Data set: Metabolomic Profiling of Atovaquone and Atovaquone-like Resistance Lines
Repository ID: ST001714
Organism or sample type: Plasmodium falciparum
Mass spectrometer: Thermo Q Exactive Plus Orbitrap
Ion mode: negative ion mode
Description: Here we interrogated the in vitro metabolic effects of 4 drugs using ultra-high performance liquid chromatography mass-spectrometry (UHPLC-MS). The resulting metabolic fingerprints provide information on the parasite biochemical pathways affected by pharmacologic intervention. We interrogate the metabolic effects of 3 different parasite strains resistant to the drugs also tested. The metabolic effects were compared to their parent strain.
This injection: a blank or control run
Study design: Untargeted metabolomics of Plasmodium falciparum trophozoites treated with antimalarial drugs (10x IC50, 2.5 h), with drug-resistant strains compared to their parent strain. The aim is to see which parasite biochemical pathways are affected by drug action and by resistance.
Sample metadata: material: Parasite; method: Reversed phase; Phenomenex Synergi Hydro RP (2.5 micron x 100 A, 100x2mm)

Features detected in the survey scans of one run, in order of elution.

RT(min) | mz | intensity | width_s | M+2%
14.42 | 470.240 | 6.2e4 | 6 | -
14.42 | 429.213 | 5.9e4 | 7 | -
14.42 | 515.145 | 5.9e4 | 5 | -
14.43 | 427.197 | 3.1e5 | 5 | -
14.43 | 159.081 | 9.5e4 | 6 | -
14.43 | 540.281 | 5.8e4 | 3 | -
14.44 | 169.062 | 1.4e5 | 7 | -
14.45 | 169.087 | 2.4e5 | 9 | -
14.45 | 159.138 | 9.8e4 | 8 | -
14.45 | 464.234 | 9.7e4 | 11 | -
14.45 | 376.251 | 5.9e4 | 5 | -
14.45 | 346.224 | 5.9e4 | 21 | -
14.46 | 405.269 | 1.3e5 | 7 | -
14.46 | 392.266 | 1.1e5 | 7 | -
14.46 | 400.271 | 8.1e4 | 7 | -
14.46 | 308.172 | 5.4e4 | 18 | -
14.47 | 368.244 | 1.5e5 | 6 | -
14.47 | 335.208 | 1.1e5 | 12 | -
14.47 | 501.427 | 8.7e4 | 16 | -
14.48 | 466.233 | 9.3e4 | 10 | -
14.48 | 273.113 | 5.3e4 | 7 | -
14.49 | 323.109 | 3.6e5 | 11 | -
14.49 | 247.116 | 3.5e5 | 10 | -
14.49 | 264.131 | 2.7e5 | 15 | -
14.49 | 417.181 | 2.1e5 | 7 | -
14.49 | 333.192 | 1.6e5 | 10 | -
14.49 | 248.116 | 1.4e5 | 7 | -
14.49 | 535.242 | 1.2e5 | 6 | -
14.49 | 223.116 | 1.1e5 | 6 | -
14.49 | 343.099 | 1.1e5 | 8 | -
14.49 | 285.132 | 1.1e5 | 11 | -
14.49 | 213.111 | 1.1e5 | 9 | -
14.49 | 195.079 | 1.0e5 | 6 | -
14.49 | 258.139 | 9.0e4 | 6 | -
14.49 | 362.219 | 7.4e4 | 6 | -
14.49 | 257.080 | 7.2e4 | 6 | -
14.49 | 345.123 | 6.8e4 | 10 | -
14.49 | 334.224 | 6.7e4 | 9 | -
14.49 | 263.150 | 6.3e4 | 17 | -
14.49 | 401.302 | 6.3e4 | 10 | -
14.49 | 279.052 | 6.1e4 | 6 | -
14.49 | 418.245 | 5.3e4 | 5 | -
14.50 | 318.229 | 3.8e5 | 10 | -
14.50 | 202.113 | 3.4e5 | 12 | -
14.50 | 221.120 | 3.3e5 | 7 | -
14.50 | 183.102 | 2.9e5 | 7 | -
14.50 | 204.109 | 2.8e5 | 9 | -
14.50 | 269.137 | 2.8e5 | 10 | 22
14.50 | 517.269 | 2.7e5 | 5 | -
14.50 | 249.112 | 2.3e5 | 9 | -
14.50 | 423.198 | 2.2e5 | 8 | -
14.50 | 246.120 | 1.9e5 | 12 | -
14.50 | 255.091 | 1.9e5 | 6 | -
14.50 | 217.061 | 1.5e5 | 7 | -
14.50 | 158.817 | 1.4e5 | 7 | -
14.50 | 185.099 | 1.2e5 | 6 | -
14.50 | 217.125 | 1.2e5 | 9 | -
14.50 | 386.255 | 1.1e5 | 20 | -
14.50 | 167.071 | 9.6e4 | 8 | -
14.50 | 123.120 | 9.3e4 | 6 | -
14.50 | 153.278 | 8.7e4 | 6 | -
14.50 | 599.272 | 7.7e4 | 3 | -
14.50 | 220.124 | 7.5e4 | 5 | -
14.50 | 159.388 | 7.2e4 | 7 | -
14.50 | 322.187 | 7.1e4 | 13 | -
14.50 | 499.184 | 6.7e4 | 7 | -
14.50 | 279.062 | 6.7e4 | 5 | -
14.50 | 219.058 | 6.4e4 | 7 | -
14.50 | 515.443 | 5.9e4 | 5 | -
14.51 | 523.286 | 2.3e5 | 5 | -
14.51 | 317.197 | 2.1e5 | 7 | -
14.51 | 244.080 | 9.6e4 | 5 | -
14.51 | 390.286 | 7.8e4 | 8 | -
14.51 | 199.098 | 7.3e4 | 7 | -
14.51 | 159.389 | 7.2e4 | 9 | -
14.51 | 351.140 | 6.6e4 | 10 | -
14.52 | 339.179 | 2.5e5 | 7 | -
14.52 | 389.302 | 6.0e4 | 11 | -
14.53 | 159.078 | 1.1e5 | 10 | -
14.53 | 406.281 | 5.9e4 | 20 | -
14.54 | 465.230 | 3.4e5 | 10 | -
14.54 | 159.120 | 2.0e5 | 9 | -
14.54 | 159.127 | 1.7e5 | 3 | -
14.54 | 460.252 | 1.0e5 | 6 | -
14.54 | 113.097 | 6.1e4 | 10 | -
14.54 | 347.111 | 5.5e4 | 3 | -
14.55 | 340.182 | 6.0e4 | 7 | -
14.55 | 459.344 | 5.7e4 | 18 | -
14.56 | 239.090 | 2.7e5 | 11 | -
14.56 | 429.086 | 2.3e5 | 7 | -
14.56 | 359.171 | 8.5e4 | 8 | -
14.56 | 396.273 | 6.9e4 | 13 | -
14.56 | 159.141 | 6.3e4 | 11 | -
14.57 | 655.298 | 1.9e5 | 6 | -
14.57 | 395.111 | 1.6e5 | 9 | -
14.57 | 485.239 | 1.6e5 | 8 | -
14.57 | 399.095 | 1.2e5 | 12 | -
14.57 | 337.164 | 1.2e5 | 7 | -
14.57 | 387.166 | 1.2e5 | 6 | -
14.57 | 539.248 | 9.4e4 | 6 | -
